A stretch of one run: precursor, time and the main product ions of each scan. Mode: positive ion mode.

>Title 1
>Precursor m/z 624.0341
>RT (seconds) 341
Ion m/z,RelativeIntensity
289.948,2
329.960,2
331.955,2
393.967,5
413.977,2
415.973,4
455.990,3
457.987,2
475.990,4
477.989,5
540.005,12
541.010,2
558.011,6
622.029,100
624.032,3
$$$$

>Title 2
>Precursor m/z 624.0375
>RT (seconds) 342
Ion m/z,RelativeIntensity
331.956,3
393.971,4
413.971,3
415.973,3
455.985,4
475.994,6
477.991,8
540.005,17
541.005,2
558.016,5
622.028,100
624.030,4
$$$$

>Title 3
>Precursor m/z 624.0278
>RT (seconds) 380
Ion m/z,RelativeIntensity
191.958,2
269.934,4
289.946,3
291.939,3
331.960,3
393.969,5
413.979,3
415.976,4
455.981,3
475.992,4
477.990,11
540.004,10
541.005,3
558.015,5
622.030,100
$$$$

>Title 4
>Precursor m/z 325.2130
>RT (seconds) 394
Ion m/z,RelativeIntensity
97.105,9
97.980,11
103.078,9
116.978,9
121.101,9
140.075,9
156.985,10
168.989,9
171.036,10
178.005,10
201.168,9
233.900,18
238.882,13
239.190,9
240.874,10
243.881,9
251.916,9
325.214,100
$$$$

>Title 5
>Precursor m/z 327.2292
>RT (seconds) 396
Ion m/z,RelativeIntensity
91.932,4
119.094,6
124.049,5
125.101,4
128.986,8
150.026,4
158.991,6
188.024,4
197.131,6
214.873,5
215.888,5
217.885,6
228.894,11
244.796,4
245.104,4
282.161,4
325.215,16
327.230,100
$$$$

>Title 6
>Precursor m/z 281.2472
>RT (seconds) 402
Ion m/z,RelativeIntensity
97.099,9
107.089,15
109.100,9
111.109,10
121.098,8
135.117,20
143.110,9
147.082,9
149.024,100
150.032,14
164.079,9
169.101,10
177.160,18
194.786,10
195.083,9
195.930,10
218.871,15
225.899,9
$$$$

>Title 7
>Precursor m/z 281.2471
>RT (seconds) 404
Ion m/z,RelativeIntensity
105.074,10
107.088,10
109.103,22
121.028,9
123.041,9
123.081,10
131.010,9
149.023,100
163.143,9
167.147,10
171.117,11
191.182,9
195.174,10
196.125,11
213.163,10
226.928,9
240.270,18
249.917,10
$$$$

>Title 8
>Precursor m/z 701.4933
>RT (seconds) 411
Ion m/z,RelativeIntensity
165.096,4
175.137,4
205.148,4
221.221,5
242.128,5
280.158,4
302.067,4
305.250,5
308.310,4
327.227,66
328.230,15
329.237,7
351.249,8
371.161,12
373.231,100
374.235,20
375.239,7
392.097,5
$$$$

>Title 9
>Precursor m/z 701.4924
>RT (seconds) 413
Ion m/z,RelativeIntensity
90.974,8
137.115,6
194.852,8
283.124,7
327.227,91
328.230,26
328.662,6
329.234,7
339.313,6
343.235,7
351.251,7
371.166,18
371.257,6
373.231,100
374.235,23
375.242,8
443.260,6
562.969,6
$$$$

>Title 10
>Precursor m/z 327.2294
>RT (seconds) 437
Ion m/z,RelativeIntensity
115.966,31
135.114,18
192.872,37
202.871,30
210.879,22
213.878,24
217.886,23
220.866,24
230.864,28
232.854,20
233.897,70
235.898,29
243.880,22
246.881,17
251.918,32
261.894,54
279.898,20
327.226,100
$$$$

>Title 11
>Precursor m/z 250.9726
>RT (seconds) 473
Ion m/z,RelativeIntensity
97.953,11
99.985,12
113.963,18
114.960,17
115.960,100
117.959,18
133.969,39
137.964,12
149.901,16
158.928,10
161.134,10
167.919,19
168.036,12
178.977,11
185.926,18
188.905,12
215.937,11
243.870,13
$$$$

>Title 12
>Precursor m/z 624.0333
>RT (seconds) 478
Ion m/z,RelativeIntensity
291.938,2
311.946,2
329.957,3
331.958,2
333.950,2
393.969,5
413.979,4
415.974,3
455.989,4
475.990,4
477.988,6
540.004,15
558.014,3
622.030,100
624.035,4
$$$$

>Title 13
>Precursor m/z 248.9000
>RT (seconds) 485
Ion m/z,RelativeIntensity
113.963,22
115.961,100
124.089,15
124.954,10
125.954,10
128.893,9
133.971,36
151.982,15
156.887,26
164.918,9
173.104,9
176.964,9
179.046,9
180.918,9
185.930,11
207.893,12
209.945,14
240.800,9
$$$$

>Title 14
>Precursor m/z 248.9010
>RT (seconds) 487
Ion m/z,RelativeIntensity
108.968,8
113.963,32
115.960,100
131.991,9
132.916,8
133.970,33
135.887,8
137.959,9
141.067,9
151.987,8
167.918,8
172.910,8
185.882,8
192.913,18
192.946,10
217.905,8
224.896,8
227.959,9
$$$$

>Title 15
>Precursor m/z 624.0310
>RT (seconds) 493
Ion m/z,RelativeIntensity
331.951,2
393.972,4
413.974,2
415.970,4
455.986,3
475.995,4
477.989,5
540.006,13
541.007,3
558.017,5
622.029,100
624.032,3
$$$$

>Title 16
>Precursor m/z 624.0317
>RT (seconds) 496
Ion m/z,RelativeIntensity
331.951,2
351.961,3
393.968,4
413.976,2
415.973,3
455.985,4
457.983,2
475.991,6
477.987,6
478.983,3
540.007,13
558.013,6
622.030,100
624.038,3
$$$$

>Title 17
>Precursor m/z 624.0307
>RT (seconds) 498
Ion m/z,RelativeIntensity
287.948,2
331.951,2
351.964,2
371.966,2
393.971,3
413.977,3
415.972,5
455.991,3
475.990,4
477.990,6
540.006,15
558.015,5
622.029,100
624.034,2
$$$$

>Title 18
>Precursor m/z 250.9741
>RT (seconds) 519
Ion m/z,RelativeIntensity
113.964,20
115.960,100
130.029,11
131.972,19
133.970,17
134.901,12
137.961,11
150.964,11
151.906,11
152.944,11
166.938,10
168.924,10
185.931,11
202.971,10
203.939,17
208.990,11
209.948,11
215.935,11
$$$$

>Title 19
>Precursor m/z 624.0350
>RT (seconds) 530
Ion m/z,RelativeIntensity
289.941,2
353.957,2
393.969,3
415.968,3
455.983,3
475.992,4
477.987,6
540.004,15
558.016,4
622.028,100
624.036,3
$$$$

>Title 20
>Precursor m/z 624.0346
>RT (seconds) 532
Ion m/z,RelativeIntensity
289.936,2
331.952,4
351.958,2
393.969,5
413.979,3
415.971,3
455.985,3
475.997,6
477.990,7
540.006,16
541.010,3
558.018,5
622.030,100
624.030,3
$$$$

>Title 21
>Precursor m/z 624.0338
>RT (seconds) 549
Ion m/z,RelativeIntensity
331.955,2
351.958,2
393.969,4
413.976,4
415.974,3
455.984,3
475.993,4
477.989,5
540.004,17
541.008,3
558.015,5
622.028,100
624.028,4
$$$$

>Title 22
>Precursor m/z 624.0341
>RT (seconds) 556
Ion m/z,RelativeIntensity
269.937,2
351.963,2
393.972,5
413.974,3
415.973,3
455.986,3
475.993,5
477.987,6
540.004,16
541.006,2
558.017,6
622.029,100
624.033,3
$$$$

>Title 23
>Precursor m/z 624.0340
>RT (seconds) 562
Ion m/z,RelativeIntensity
331.956,2
351.956,3
393.970,5
413.977,2
415.973,3
455.985,2
475.995,4
477.987,7
540.006,16
541.010,4
558.017,6
622.029,100
624.035,3
$$$$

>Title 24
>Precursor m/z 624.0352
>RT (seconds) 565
Ion m/z,RelativeIntensity
331.957,3
373.968,2
393.970,3
413.977,2
415.966,3
455.985,3
475.993,4
477.991,7
540.008,12
541.008,3
558.017,5
622.030,100
624.034,3
$$$$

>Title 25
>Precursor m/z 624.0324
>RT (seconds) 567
Ion m/z,RelativeIntensity
274.933,3
287.946,2
289.944,2
290.927,2
331.952,4
351.959,3
393.973,5
413.979,3
415.974,3
455.987,3
475.995,6
477.990,7
540.005,17
558.015,4
622.029,100
624.033,3
$$$$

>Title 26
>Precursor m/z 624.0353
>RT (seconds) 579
Ion m/z,RelativeIntensity
287.945,2
331.954,4
393.970,4
413.973,3
415.972,2
455.986,4
475.996,2
477.988,9
540.006,13
541.014,3
558.017,6
622.028,100
624.031,3
$$$$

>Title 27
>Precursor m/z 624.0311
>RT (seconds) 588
Ion m/z,RelativeIntensity
289.941,2
292.921,2
331.952,3
351.957,2
393.970,4
415.973,3
455.991,3
475.992,3
477.991,6
478.992,3
540.007,10
558.017,6
622.029,100
622.137,2
624.030,3
$$$$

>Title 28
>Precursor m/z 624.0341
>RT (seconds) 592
Ion m/z,RelativeIntensity
393.972,3
413.978,2
415.970,2
455.989,4
457.975,2
475.988,4
477.992,5
540.006,11
541.012,3
558.019,5
622.031,100
624.034,4
$$$$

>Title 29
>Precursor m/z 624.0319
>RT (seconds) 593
Ion m/z,RelativeIntensity
269.937,2
329.954,2
349.965,2
393.969,4
415.973,3
455.987,4
475.993,2
477.988,6
540.005,14
558.013,4
622.030,100
624.035,3
$$$$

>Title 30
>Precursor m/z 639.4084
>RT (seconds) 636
Ion m/z,RelativeIntensity
131.987,10
177.020,12
203.174,11
283.261,11
292.920,10
301.140,20
327.232,26
333.985,11
335.126,13
336.136,13
336.255,10
343.135,13
343.286,12
357.157,10
359.217,15
365.133,21
453.987,11
639.405,100
$$$$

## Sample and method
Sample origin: Homo sapiens
Acquired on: maXis
Study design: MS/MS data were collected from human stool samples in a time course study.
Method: maXis instrument, MS/MS
Material: stool
Data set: Human Stool Study from Human Stool
